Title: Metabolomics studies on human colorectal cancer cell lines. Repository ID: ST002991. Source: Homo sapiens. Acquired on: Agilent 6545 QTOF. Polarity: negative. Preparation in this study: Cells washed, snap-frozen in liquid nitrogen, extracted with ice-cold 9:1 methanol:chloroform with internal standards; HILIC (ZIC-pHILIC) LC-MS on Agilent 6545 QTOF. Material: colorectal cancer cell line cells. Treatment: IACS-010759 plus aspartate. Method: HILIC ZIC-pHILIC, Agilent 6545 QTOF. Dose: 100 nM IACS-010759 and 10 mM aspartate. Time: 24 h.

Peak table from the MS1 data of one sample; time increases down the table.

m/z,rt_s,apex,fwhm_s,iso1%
472.117,1771,2.5e3,31,-
442.870,1771,2.1e3,10,-
716.601,1771,2.1e3,26,-
265.148,1772,4.1e3,16,-
499.174,1772,3.4e3,18,-
338.901,1772,3.0e3,8,-
380.926,1772,2.7e3,11,-
617.105,1772,2.6e3,20,-
293.197,1772,2.5e3,38,-
510.899,1772,2.3e3,5,-
500.151,1772,2.3e3,11,-
327.183,1772,2.2e3,13,-
77.971,1772,2.0e3,6,-
329.113,1772,2.0e3,24,-
560.899,1773,4.5e3,18,-
326.035,1773,3.9e3,5,-
486.135,1773,2.5e3,11,-
617.162,1773,2.3e3,16,-
416.111,1773,2.3e3,19,-
630.014,1773,2.1e3,20,-
956.971,1773,2.1e3,22,-
247.455,1774,7.0e3,12,-
335.036,1774,2.8e3,11,-
111.000,1775,5.0e3,100,-
544.990,1777,4.7e3,6,-
128.036,1777,2.0e3,11,-
373.102,1777,2.1e3,4,-
344.998,1779,3.3e3,9,-
440.895,1779,2.6e3,17,-
787.181,1780,4.5e3,87,-
617.105,1780,2.4e3,14,-
269.013,1781,2.2e3,19,-
394.997,1781,6.1e3,49,-
436.110,1781,6.1e3,6,-
434.122,1782,3.9e3,10,-
380.998,1782,3.4e3,9,-
744.953,1784,4.3e3,133,-
788.181,1784,3.5e3,68,-
254.017,1786,2.4e3,8,-
526.067,1786,8.6e3,9,-
265.151,1786,3.4e3,5,-
347.126,1786,2.2e3,15,-
380.930,1786,2.1e3,7,-
247.458,1787,6.0e3,5,-
544.991,1787,5.2e3,14,-
708.090,1787,2.2e3,7,-
444.997,1792,7.3e3,9,-
494.994,1792,6.0e3,9,-
250.976,1792,3.6e3,6,-
223.189,1793,2.1e3,9,-
93.034,1795,2.1e3,13,-
189.034,1796,2.8e3,20,-
308.149,1796,2.3e3,11,-
265.153,1798,3.2e3,4,-
241.965,1798,2.2e3,9,-
527.068,1798,2.2e3,11,-
437.090,1799,2.5e3,30,-
294.134,1800,2.6e3,54,-
726.105,1800,2.2e3,14,-
444.996,1801,7.4e3,8,-
347.107,1801,3.0e3,5,-
239.159,1802,2.2e3,27,-
247.458,1802,5.7e3,10,-
189.033,1802,2.9e3,16,-
223.189,1802,2.0e3,6,-
594.990,1803,2.8e3,8,-
526.067,1804,6.8e3,13,-
391.097,1804,2.9e3,5,-
388.991,1804,2.0e3,16,-
268.993,1805,2.6e3,20,-
268.010,1806,5.9e3,126,-
250.978,1806,4.1e3,16,-
254.018,1807,2.6e3,7,-
347.124,1807,2.2e3,7,-
603.994,1808,2.6e3,7,-
787.213,1808,2.4e3,8,-
264.160,1808,2.0e3,7,-
670.125,1809,2.0e3,5,-
434.123,1811,4.0e3,9,-
265.148,1811,3.4e3,29,-
544.966,1811,1.0e4,89,-
247.456,1811,5.4e3,11,-
527.067,1812,2.3e3,10,-
644.989,1812,2.2e3,7,-
344.062,1813,3.1e3,9,-
373.104,1814,2.3e3,34,-
191.019,1815,2.3e3,4,-
544.991,1815,5.4e3,7,-
308.150,1815,2.3e3,16,-
132.923,1816,7.7e3,20,-
100.946,1817,3.8e3,16,-
171.012,1817,3.0e3,5,-
269.012,1817,2.1e3,43,-
288.996,1818,1.0e4,5,-
267.161,1818,1.0e4,4,-
234.023,1818,1.0e4,123,-
338.993,1818,9.8e3,5,-
86.000,1818,9.7e3,86,-
144.060,1818,8.7e3,4,-
388.989,1818,8.4e3,4,-
